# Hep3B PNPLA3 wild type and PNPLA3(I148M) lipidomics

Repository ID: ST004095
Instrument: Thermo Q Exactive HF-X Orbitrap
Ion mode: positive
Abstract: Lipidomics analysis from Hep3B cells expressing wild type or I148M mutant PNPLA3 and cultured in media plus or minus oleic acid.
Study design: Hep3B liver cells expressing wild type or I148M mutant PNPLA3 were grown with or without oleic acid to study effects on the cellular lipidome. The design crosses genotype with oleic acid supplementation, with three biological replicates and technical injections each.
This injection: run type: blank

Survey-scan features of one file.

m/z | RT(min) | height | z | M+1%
732.660 | 18.88 | 2.2e5 | - | -
302.792 | 18.88 | 2.1e5 | - | -
704.658 | 18.88 | 2.0e5 | - | -
341.316 | 18.88 | 1.9e5 | - | -
213.148 | 18.88 | 1.8e5 | - | -
316.248 | 18.88 | 1.7e5 | - | -
593.569 | 18.88 | 1.7e5 | - | -
203.059 | 18.88 | 1.6e5 | - | -
302.305 | 18.89 | 3.2e5 | - | -
731.686 | 18.89 | 3.0e5 | - | -
311.257 | 18.89 | 1.8e5 | - | -
1012.919 | 18.91 | 2.2e5 | - | -
775.711 | 18.91 | 2.0e5 | - | -
708.493 | 18.91 | 1.8e5 | - | -
701.690 | 18.94 | 2.3e5 | - | -
730.683 | 18.96 | 3.1e5 | - | -
680.691 | 18.96 | 2.0e5 | - | -
371.101 | 18.96 | 1.8e5 | - | -
894.754 | 18.97 | 3.7e5 | 1 | 79
374.302 | 18.99 | 1.6e5 | - | -
916.795 | 18.99 | 1.5e5 | - | -
433.330 | 18.99 | 1.4e5 | - | -
1736.497 | 19.00 | 7.0e5 | 1 | 161
940.883 | 19.00 | 4.3e5 | 1 | 82
923.853 | 19.00 | 3.3e5 | 1 | 58
1765.511 | 19.00 | 2.9e5 | - | -
591.608 | 19.00 | 1.7e5 | - | -
505.509 | 19.00 | 1.4e5 | - | -
724.718 | 19.02 | 2.1e5 | - | -
1103.311 | 19.06 | 2.7e5 | - | -
1100.812 | 19.06 | 2.1e5 | 2 | 170
521.506 | 19.06 | 1.9e5 | - | -
211.093 | 19.08 | 1.7e5 | - | -
834.614 | 19.09 | 2.6e5 | - | -
267.195 | 19.09 | 1.8e5 | - | -
805.608 | 19.09 | 1.4e5 | - | -
241.216 | 19.09 | 1.4e5 | - | -
1539.430 | 19.11 | 6.0e5 | - | -
1483.559 | 19.11 | 5.8e5 | - | -
1516.529 | 19.11 | 4.6e5 | 1 | 140
1873.483 | 19.11 | 3.4e5 | - | -
1550.423 | 19.11 | 2.9e5 | 1 | 107
1519.335 | 19.11 | 2.8e5 | 1 | 131
1566.429 | 19.11 | 2.6e5 | - | -
1042.945 | 19.11 | 2.5e5 | - | -
286.237 | 19.11 | 2.4e5 | - | -
689.637 | 19.11 | 2.1e5 | - | -
375.358 | 19.11 | 1.7e5 | - | -
202.144 | 19.11 | 1.7e5 | - | -
425.364 | 19.11 | 1.5e5 | - | -
246.170 | 19.11 | 1.5e5 | - | -
355.283 | 19.11 | 1.4e5 | - | -
287.080 | 19.11 | 1.4e5 | - | -
707.082 | 19.11 | 1.4e5 | - | -
1521.341 | 19.12 | 7.1e5 | 1 | 71
1500.228 | 19.12 | 6.7e5 | 1 | 85
1483.388 | 19.12 | 5.2e5 | 1 | 142
1498.185 | 19.12 | 4.8e5 | - | -
1555.466 | 19.12 | 3.6e5 | 1 | 133
1481.597 | 19.12 | 3.5e5 | - | -
1485.526 | 19.12 | 3.4e5 | - | -
1579.454 | 19.12 | 3.3e5 | - | -
375.095 | 19.12 | 2.7e5 | - | -
676.661 | 19.12 | 2.6e5 | - | -
675.623 | 19.12 | 2.4e5 | - | -
375.345 | 19.12 | 2.3e5 | - | -
820.599 | 19.12 | 2.2e5 | - | -
374.845 | 19.12 | 2.2e5 | - | -
1268.140 | 19.12 | 2.1e5 | - | -
1564.428 | 19.12 | 2.0e5 | - | -
970.888 | 19.12 | 1.9e5 | - | -
703.690 | 19.12 | 1.9e5 | - | -
607.390 | 19.12 | 1.8e5 | - | -
302.790 | 19.12 | 1.6e5 | - | -
704.691 | 19.12 | 1.6e5 | - | -
696.218 | 19.12 | 1.5e5 | - | -
658.624 | 19.12 | 1.5e5 | - | -
214.217 | 19.14 | 3.7e5 | - | -
261.066 | 19.14 | 1.9e5 | - | -
520.332 | 19.14 | 1.7e5 | - | -
565.540 | 19.14 | 1.7e5 | - | -
393.297 | 19.14 | 1.6e5 | - | -
549.481 | 19.14 | 1.6e5 | - | -
573.572 | 19.14 | 1.6e5 | - | -
374.301 | 19.14 | 1.5e5 | - | -
740.675 | 19.15 | 4.1e5 | 1 | 65
939.848 | 19.15 | 2.6e5 | - | -
233.078 | 19.15 | 2.1e5 | - | -
866.780 | 19.15 | 1.9e5 | - | -
716.664 | 19.15 | 1.6e5 | - | -
285.169 | 19.15 | 1.5e5 | - | -
777.576 | 19.15 | 1.5e5 | - | -
685.436 | 19.15 | 1.5e5 | - | -
835.618 | 19.17 | 1.7e5 | - | -
766.691 | 19.18 | 4.6e5 | 1 | 49
350.266 | 19.18 | 2.7e5 | - | -
227.200 | 19.18 | 1.9e5 | - | -
646.633 | 19.18 | 1.7e5 | - | -
682.486 | 19.18 | 1.6e5 | - | -
388.342 | 19.18 | 1.5e5 | - | -
1810.516 | 19.20 | 4.6e5 | 1 | 176
1137.822 | 19.21 | 4.7e5 | 2 | 208
701.547 | 19.21 | 2.0e5 | - | -
1137.320 | 19.21 | 1.8e5 | - | -
1445.019 | 19.23 | 1.6e5 | 1 | 114
400.254 | 19.23 | 1.4e5 | - | -
294.243 | 19.24 | 1.4e5 | - | -
684.203 | 19.24 | 1.4e5 | - | -
792.707 | 19.26 | 5.6e5 | 1 | 56
649.631 | 19.26 | 1.4e5 | - | -
216.159 | 19.27 | 1.7e5 | - | -
1946.502 | 19.29 | 2.9e5 | 1 | 96
539.312 | 19.29 | 1.9e5 | - | -
605.604 | 19.29 | 1.8e5 | - | -
1471.036 | 19.29 | 1.8e5 | 1 | 71
338.266 | 19.29 | 1.5e5 | - | -
305.268 | 19.29 | 1.5e5 | - | -
257.136 | 19.29 | 1.5e5 | - | -
1230.167 | 19.30 | 3.4e5 | 1 | 82
818.724 | 19.30 | 3.3e5 | 1 | 71
754.692 | 19.30 | 2.2e5 | - | -
607.391 | 19.30 | 1.8e5 | - | -
281.247 | 19.30 | 1.6e5 | - | -
297.242 | 19.32 | 2.1e5 | - | -
738.734 | 19.32 | 1.5e5 | - | -
1294.168 | 19.33 | 1.6e5 | - | -
1574.621 | 19.35 | 5.9e5 | - | -
1558.406 | 19.35 | 5.6e5 | 1 | 131
1576.185 | 19.35 | 5.3e5 | - | -
1573.670 | 19.35 | 5.1e5 | 2 | 154
1576.667 | 19.35 | 5.1e5 | - | -
1556.322 | 19.35 | 4.2e5 | - | -
1557.299 | 19.35 | 3.8e5 | - | -
1591.836 | 19.35 | 3.6e5 | 1 | 103
1630.482 | 19.35 | 3.4e5 | 1 | 111
1557.411 | 19.35 | 3.3e5 | - | -
1593.356 | 19.35 | 2.3e5 | 1 | 130
535.502 | 19.35 | 1.7e5 | - | -
564.359 | 19.35 | 1.7e5 | - | -
327.201 | 19.35 | 1.7e5 | - | -
1640.446 | 19.35 | 1.6e5 | - | -
226.159 | 19.35 | 1.6e5 | - | -
393.849 | 19.35 | 1.5e5 | - | -
424.896 | 19.35 | 1.5e5 | - | -
1614.457 | 19.36 | 7.0e5 | 1 | 149
1175.330 | 19.36 | 6.5e5 | 2 | 92
1222.104 | 19.36 | 5.7e5 | 1 | 109
1565.410 | 19.36 | 5.0e5 | 1 | 124
1239.130 | 19.36 | 4.8e5 | 1 | 99
780.707 | 19.36 | 4.0e5 | - | -
1613.451 | 19.36 | 4.0e5 | - | -
557.445 | 19.36 | 3.5e5 | - | -
1548.384 | 19.36 | 3.2e5 | - | -
1624.436 | 19.36 | 2.4e5 | 1 | 105
800.723 | 19.36 | 2.3e5 | - | -
567.476 | 19.36 | 1.6e5 | - | -
1885.536 | 19.38 | 6.3e5 | 1 | 151
218.138 | 19.38 | 2.0e5 | - | -
737.509 | 19.38 | 1.9e5 | - | -
413.266 | 19.38 | 1.8e5 | - | -
737.547 | 19.38 | 1.7e5 | - | -
696.220 | 19.38 | 1.4e5 | - | -
762.698 | 19.38 | 1.4e5 | - | -
918.811 | 19.39 | 2.2e5 | - | -
1002.907 | 19.39 | 1.9e5 | - | -
212.143 | 19.39 | 1.6e5 | - | -
759.222 | 19.39 | 1.5e5 | - | -
901.725 | 19.41 | 1.7e5 | - | -
288.253 | 19.41 | 1.4e5 | - | -
754.691 | 19.42 | 2.6e5 | 1 | 73
344.228 | 19.44 | 2.9e5 | - | -
415.211 | 19.44 | 2.5e5 | - | -
201.110 | 19.44 | 1.9e5 | - | -
283.263 | 19.47 | 1.7e5 | - | -
231.159 | 19.47 | 1.5e5 | - | -
701.714 | 19.47 | 1.5e5 | - | -
870.755 | 19.50 | 4.2e5 | 1 | 67
1211.839 | 19.50 | 3.0e5 | 2 | 198
781.710 | 19.50 | 2.1e5 | 1 | 59
1528.420 | 19.51 | 3.7e5 | 1 | 69
1548.385 | 19.53 | 6.7e5 | 1 | 126
1593.434 | 19.53 | 2.6e5 | - | -
424.896 | 19.53 | 1.6e5 | - | -
1592.423 | 19.53 | 1.6e5 | - | -
1960.556 | 19.54 | 6.2e5 | 1 | 122
1964.550 | 19.54 | 4.1e5 | - | -
801.727 | 19.54 | 1.6e5 | - | -
777.576 | 19.54 | 1.5e5 | - | -
246.170 | 19.54 | 1.4e5 | - | -
1632.422 | 19.56 | 5.7e5 | 1 | 138
681.594 | 19.56 | 5.7e5 | - | -
1704.502 | 19.56 | 5.0e5 | 1 | 63
806.722 | 19.56 | 5.0e5 | 1 | 63
214.214 | 19.56 | 4.0e5 | - | -
995.921 | 19.56 | 3.7e5 | 1 | 89
659.599 | 19.56 | 3.4e5 | - | -
645.497 | 19.56 | 3.3e5 | - | -
1687.475 | 19.56 | 3.2e5 | - | -
704.658 | 19.56 | 2.7e5 | - | -
230.175 | 19.56 | 2.2e5 | - | -
832.738 | 19.56 | 2.1e5 | 2 | 92
392.287 | 19.56 | 1.7e5 | - | -
226.159 | 19.56 | 1.6e5 | - | -
572.463 | 19.56 | 1.6e5 | - | -
209.153 | 19.56 | 1.5e5 | - | -
1688.473 | 19.57 | 5.9e5 | 1 | 134
1631.416 | 19.57 | 3.5e5 | - | -
1230.166 | 19.57 | 3.0e5 | 1 | 85
244.086 | 19.57 | 1.9e5 | - | -
281.247 | 19.57 | 1.9e5 | - | -
646.632 | 19.57 | 1.8e5 | - | -
878.640 | 19.57 | 1.7e5 | - | -
731.721 | 19.57 | 1.6e5 | - | -
682.487 | 19.57 | 1.5e5 | - | -
704.691 | 19.57 | 1.5e5 | - | -
272.258 | 19.57 | 1.4e5 | - | -
241.216 | 19.60 | 1.7e5 | - | -
708.722 | 19.62 | 2.9e5 | - | -
539.542 | 19.62 | 1.8e5 | - | -
1248.849 | 19.63 | 4.2e5 | 2 | 149
618.637 | 19.63 | 2.5e5 | - | -
752.749 | 19.63 | 2.2e5 | - | -
564.607 | 19.65 | 2.2e5 | - | -
847.823 | 19.65 | 1.7e5 | - | -
701.547 | 19.68 | 2.0e5 | - | -
940.851 | 19.69 | 1.7e5 | - | -
589.602 | 19.69 | 1.5e5 | - | -
214.217 | 19.71 | 2.6e5 | - | -
409.371 | 19.71 | 1.9e5 | - | -
821.743 | 19.72 | 7.3e5 | - | -
633.635 | 19.72 | 1.9e5 | - | -
774.670 | 19.74 | 2.1e5 | - | -
424.363 | 19.75 | 5.2e5 | - | -
1285.860 | 19.75 | 3.0e5 | 2 | 250
676.661 | 19.75 | 2.8e5 | - | -
825.694 | 19.75 | 2.7e5 | - | -
256.175 | 19.75 | 2.6e5 | - | -
327.201 | 19.75 | 1.8e5 | - | -
773.660 | 19.75 | 1.8e5 | - | -
732.660 | 19.75 | 1.4e5 | - | -
1706.447 | 19.77 | 4.5e5 | 1 | 147
350.326 | 19.77 | 4.4e5 | - | -
1762.501 | 19.77 | 4.1e5 | 1 | 140
791.592 | 19.77 | 2.7e5 | - | -
1761.494 | 19.77 | 2.1e5 | - | -
761.582 | 19.77 | 1.7e5 | - | -
649.630 | 19.77 | 1.6e5 | - | -
660.516 | 19.77 | 1.4e5 | - | -
577.572 | 19.78 | 1.8e5 | - | -
305.268 | 19.78 | 1.7e5 | - | -
287.080 | 19.78 | 1.7e5 | - | -
675.658 | 19.80 | 4.1e5 | - | -
577.513 | 19.80 | 1.5e5 | - | -
309.227 | 19.80 | 1.5e5 | - | -
799.679 | 19.81 | 2.3e5 | - | -
848.761 | 19.81 | 1.6e5 | - | -
341.267 | 19.81 | 1.5e5 | - | -
1230.167 | 19.83 | 5.3e5 | 1 | 102
646.667 | 19.83 | 1.8e5 | - | -
701.728 | 19.83 | 1.8e5 | - | -
1294.172 | 19.84 | 2.8e5 | 1 | 109
261.066 | 19.84 | 1.7e5 | - | -
679.574 | 19.84 | 1.7e5 | - | -
589.602 | 19.84 | 1.6e5 | - | -
846.754 | 19.86 | 6.0e5 | 1 | 62
705.584 | 19.86 | 3.0e5 | 1 | 63
509.475 | 19.86 | 1.9e5 | - | -
731.660 | 19.86 | 1.8e5 | - | -
549.483 | 19.86 | 1.5e5 | - | -
1322.868 | 19.87 | 3.6e5 | 2 | 163
1326.865 | 19.87 | 2.7e5 | - | -
727.638 | 19.87 | 1.4e5 | - | -
782.724 | 19.89 | 7.5e5 | 1 | 48
903.740 | 19.89 | 2.4e5 | 1 | 72
206.102 | 19.89 | 1.6e5 | - | -
877.724 | 19.90 | 2.8e5 | 1 | 53
722.739 | 19.90 | 1.5e5 | - | -
341.316 | 19.92 | 1.7e5 | - | -
285.169 | 19.92 | 1.6e5 | - | -
401.324 | 19.92 | 1.6e5 | - | -
696.219 | 19.92 | 1.5e5 | - | -
658.624 | 19.92 | 1.5e5 | - | -
674.698 | 19.92 | 1.5e5 | - | -
200.049 | 19.93 | 6.0e5 | - | -
1780.460 | 19.93 | 4.0e5 | 1 | 128
1836.516 | 19.93 | 3.0e5 | 1 | 152
1852.531 | 19.93 | 2.6e5 | - | -
302.269 | 19.93 | 2.3e5 | - | -
395.355 | 19.93 | 1.9e5 | - | -
520.332 | 19.93 | 1.4e5 | - | -
311.257 | 19.95 | 1.8e5 | - | -
773.689 | 19.95 | 1.8e5 | - | -
234.206 | 19.95 | 1.7e5 | - | -
327.201 | 19.95 | 1.6e5 | - | -
241.216 | 19.96 | 1.7e5 | - | -
201.110 | 19.96 | 1.4e5 | - | -
940.851 | 19.98 | 1.4e5 | - | -
1360.377 | 19.99 | 7.3e5 | 2 | 130
493.474 | 19.99 | 1.6e5 | - | -
288.253 | 19.99 | 1.4e5 | - | -
239.164 | 20.01 | 1.7e5 | - | -
539.542 | 20.01 | 1.5e5 | - | -
1267.138 | 20.02 | 3.4e5 | - | -
834.756 | 20.04 | 5.5e5 | - | -
701.690 | 20.05 | 2.3e5 | - | -
997.946 | 20.05 | 2.1e5 | - | -
996.943 | 20.05 | 2.0e5 | - | -
731.661 | 20.05 | 1.9e5 | - | -
283.226 | 20.05 | 1.8e5 | - | -
433.330 | 20.05 | 1.7e5 | - | -
223.169 | 20.05 | 1.5e5 | - | -
269.211 | 20.07 | 1.8e5 | - | -
221.153 | 20.07 | 1.5e5 | - | -
1397.388 | 20.08 | 5.6e5 | 2 | 153
1400.885 | 20.08 | 3.7e5 | - | -
835.757 | 20.08 | 3.5e5 | - | -
697.646 | 20.08 | 2.5e5 | - | -
860.769 | 20.08 | 2.4e5 | 1 | 66
726.658 | 20.08 | 1.7e5 | - | -
251.149 | 20.08 | 1.7e5 | - | -
982.862 | 20.08 | 1.5e5 | - | -
207.836 | 20.10 | 7.2e5 | 3 | 62
207.947 | 20.10 | 7.0e5 | 3 | 33
207.607 | 20.10 | 5.8e5 | - | -
208.058 | 20.10 | 5.8e5 | - | -
207.725 | 20.10 | 5.1e5 | - | -
1855.480 | 20.10 | 4.9e5 | 1 | 101
1911.531 | 20.10 | 3.4e5 | 1 | 135
207.614 | 20.10 | 2.9e5 | - | -
1854.483 | 20.10 | 2.5e5 | - | -
535.503 | 20.10 | 1.5e5 | - | -
327.252 | 20.10 | 1.5e5 | - | -
214.218 | 20.11 | 2.3e5 | - | -
1042.943 | 20.11 | 1.8e5 | - | -
674.699 | 20.11 | 1.8e5 | - | -
400.254 | 20.11 | 1.6e5 | - | -
281.247 | 20.13 | 1.7e5 | - | -
573.296 | 20.13 | 1.4e5 | - | -
202.144 | 20.14 | 1.8e5 | - | -
605.604 | 20.17 | 1.9e5 | - | -
940.852 | 20.17 | 1.8e5 | - | -
413.266 | 20.17 | 1.6e5 | - | -
875.854 | 20.17 | 1.4e5 | - | -
1433.898 | 20.19 | 4.1e5 | 2 | 162
736.754 | 20.19 | 2.4e5 | - | -
277.216 | 20.19 | 1.7e5 | - | -
701.728 | 20.20 | 1.8e5 | - | -
283.282 | 20.20 | 1.7e5 | - | -
261.110 | 20.20 | 1.7e5 | - | -
374.301 | 20.20 | 1.4e5 | - | -
732.661 | 20.22 | 2.0e5 | - | -
285.169 | 20.22 | 1.8e5 | - | -
539.542 | 20.22 | 1.6e5 | - | -
261.066 | 20.22 | 1.4e5 | - | -
216.172 | 20.23 | 4.6e5 | 3 | 40
216.283 | 20.23 | 4.2e5 | - | -
294.243 | 20.23 | 1.5e5 | - | -
215.943 | 20.25 | 8.0e5 | - | -
215.832 | 20.25 | 4.3e5 | - | -
216.061 | 20.25 | 4.3e5 | - | -
1930.498 | 20.25 | 3.9e5 | - | -
1985.550 | 20.25 | 2.4e5 | 1 | 139
701.547 | 20.25 | 2.3e5 | - | -
272.155 | 20.25 | 2.0e5 | - | -
251.200 | 20.25 | 1.6e5 | - | -
645.664 | 20.28 | 4.2e5 | - | -
853.725 | 20.28 | 2.9e5 | - | -
689.692 | 20.28 | 2.5e5 | - | -
298.274 | 20.28 | 1.9e5 | - | -
272.258 | 20.28 | 1.7e5 | - | -
353.249 | 20.28 | 1.5e5 | - | -
518.369 | 20.28 | 1.4e5 | - | -
852.764 | 20.29 | 6.8e5 | 1 | 60
817.668 | 20.29 | 6.7e5 | 1 | 58
551.503 | 20.29 | 6.1e5 | - | -
1470.906 | 20.29 | 4.3e5 | 2 | 145
827.710 | 20.29 | 2.6e5 | 1 | 63
549.483 | 20.29 | 2.1e5 | - | -
721.585 | 20.29 | 1.7e5 | - | -
520.333 | 20.29 | 1.6e5 | - | -
682.487 | 20.29 | 1.5e5 | - | -
838.783 | 20.31 | 2.5e5 | - | -
209.154 | 20.31 | 1.7e5 | - | -
259.206 | 20.31 | 1.6e5 | - | -
701.561 | 20.31 | 1.5e5 | - | -
905.756 | 20.32 | 5.6e5 | 1 | 52
927.811 | 20.32 | 3.7e5 | 1 | 52
214.217 | 20.32 | 2.7e5 | - | -
392.288 | 20.32 | 2.5e5 | - | -
402.336 | 20.32 | 2.1e5 | - | -
646.667 | 20.32 | 1.8e5 | - | -
270.279 | 20.32 | 1.4e5 | - | -
701.714 | 20.32 | 1.4e5 | - | -
880.745 | 20.34 | 4.3e5 | - | -
879.741 | 20.34 | 4.0e5 | - | -
854.729 | 20.34 | 2.0e5 | - | -
287.081 | 20.34 | 1.6e5 | - | -
283.226 | 20.34 | 1.6e5 | - | -
595.509 | 20.34 | 1.5e5 | - | -
587.549 | 20.34 | 1.4e5 | - | -
